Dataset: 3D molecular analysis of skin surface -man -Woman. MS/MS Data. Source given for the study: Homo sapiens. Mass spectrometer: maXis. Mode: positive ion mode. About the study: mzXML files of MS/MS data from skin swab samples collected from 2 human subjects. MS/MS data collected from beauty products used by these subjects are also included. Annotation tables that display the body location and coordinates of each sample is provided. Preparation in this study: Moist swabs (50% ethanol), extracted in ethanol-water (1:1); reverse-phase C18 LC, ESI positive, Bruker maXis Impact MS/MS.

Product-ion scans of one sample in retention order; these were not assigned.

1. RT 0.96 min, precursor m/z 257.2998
intense [over 33%]: m/z 133.067	173.148	176.063	201.995	217.073	219.177	219.207	228.175	237.217	239.138
moderate [8 to 33%]: m/z 152.902

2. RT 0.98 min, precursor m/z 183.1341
intense [over 33%]: m/z 114.952	141.956	158.098	159.968
moderate [8 to 33%]: m/z 97.969	117.930	124.053	125.989	139.936	139.962	140.041	141.988	142.958	143.961	144.001	153.957	160.078	161.954	163.936	165.964	171.039	177.975	181.071	181.094

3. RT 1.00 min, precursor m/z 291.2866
intense [over 33%]: m/z 144.097	158.113	159.112	160.133	161.063	180.070	186.013	195.953	250.958	272.261
moderate [8 to 33%]: m/z 129.055	146.112	195.972	219.894	241.134	244.072	273.214

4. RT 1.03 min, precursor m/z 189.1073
intense [over 33%]: m/z 96.957	114.960	118.062	129.049	142.060	143.036	143.077	145.925	146.058	150.950	157.113	167.975	173.103	178.081
moderate [8 to 33%]: m/z 128.931	144.081	148.947	170.033	170.064	171.062	187.130

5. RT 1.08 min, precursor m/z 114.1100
intense [over 33%]: m/z 97.059	97.992	110.972	112.025	112.054
moderate [8 to 33%]: m/z 96.973

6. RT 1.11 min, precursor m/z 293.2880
intense [over 33%]: m/z 131.071	142.117	160.131	161.134	177.005	184.857	235.089	244.881	252.075	274.894
moderate [8 to 33%]: m/z 187.166	226.903	234.025	252.980	259.894	291.215

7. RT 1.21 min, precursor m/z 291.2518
intense [over 33%]: m/z 142.119	143.103	160.132	204.091	257.158	273.213	274.927
moderate [8 to 33%]: m/z 121.101	128.958	134.937	140.108	158.113	158.135	204.034	231.173	247.065	251.097	257.203	271.212	271.271

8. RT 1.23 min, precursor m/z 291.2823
intense [over 33%]: m/z 160.132	273.220	289.218
moderate [8 to 33%]: m/z 128.106	140.104	142.119	172.099	179.065	184.103	212.136	229.012	235.171	248.898	251.103	258.222	271.074	273.004	275.096	289.120
faint [up to 8%]: m/z 217.179	238.988

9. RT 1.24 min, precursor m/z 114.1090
intense [over 33%]: m/z 114.089
moderate [8 to 33%]: m/z 113.059	114.049	114.147

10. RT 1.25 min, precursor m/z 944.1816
intense [over 33%]: m/z 264.773	537.709	565.800	569.906	763.418	765.806	773.357	781.862	803.304	828.387	854.074	858.359	936.739
moderate [8 to 33%]: m/z 887.842	888.085	930.015

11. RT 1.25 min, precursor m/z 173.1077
intense [over 33%]: m/z 120.018	130.002	130.964	134.942	156.140	156.981	158.005	158.120	163.973	171.065
moderate [8 to 33%]: m/z 156.093

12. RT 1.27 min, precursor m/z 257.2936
intense [over 33%]: m/z 103.073	114.094	115.052	135.117	145.903	153.126	169.992	177.946	195.914	214.059	219.039	223.044	236.947	237.018	239.142	255.232
moderate [8 to 33%]: m/z 139.108
